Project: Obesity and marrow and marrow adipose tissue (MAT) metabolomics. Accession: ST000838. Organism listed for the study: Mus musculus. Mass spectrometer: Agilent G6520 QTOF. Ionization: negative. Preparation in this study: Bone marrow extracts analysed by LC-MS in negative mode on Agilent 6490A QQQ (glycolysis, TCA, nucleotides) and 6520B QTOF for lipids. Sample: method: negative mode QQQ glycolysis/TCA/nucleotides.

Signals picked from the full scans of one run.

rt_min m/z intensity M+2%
1.86 772.380 1.4e3 -
1.86 659.543 1.4e3 -
1.86 903.434 1.3e3 -
1.86 636.340 1.2e3 -
1.86 917.448 1.2e3 -
1.86 596.297 1.2e3 -
1.86 428.180 1.2e3 -
1.86 883.427 1.1e3 -
1.86 887.440 1.1e3 -
1.86 891.427 1.1e3 -
1.86 652.315 1.0e3 -
1.86 921.445 1.0e3 -
1.86 893.425 1.0e3 -
1.86 915.441 9.5e2 -
1.88 847.407 1.9e3 -
1.88 779.366 1.8e3 -
1.88 574.254 1.7e3 -
1.88 861.411 1.7e3 -
1.88 817.389 1.7e3 -
1.88 644.308 1.7e3 -
1.88 584.284 1.6e3 -
1.88 540.255 1.5e3 -
1.88 556.271 1.5e3 -
1.88 811.410 1.5e3 -
1.88 859.417 1.4e3 -
1.88 458.223 1.4e3 -
1.88 516.263 1.4e3 -
1.88 877.420 1.3e3 -
1.88 580.297 1.3e3 -
1.88 851.414 1.2e3 -
1.88 881.425 1.0e3 -
1.88 706.345 9.3e2 -
1.88 720.361 9.0e2 -
1.90 767.376 2.0e3 -
1.90 721.344 2.0e3 106
1.90 500.217 2.0e3 -
1.90 863.413 1.8e3 -
1.90 377.188 1.5e3 -
1.90 137.097 1.5e3 -
1.90 572.274 1.4e3 -
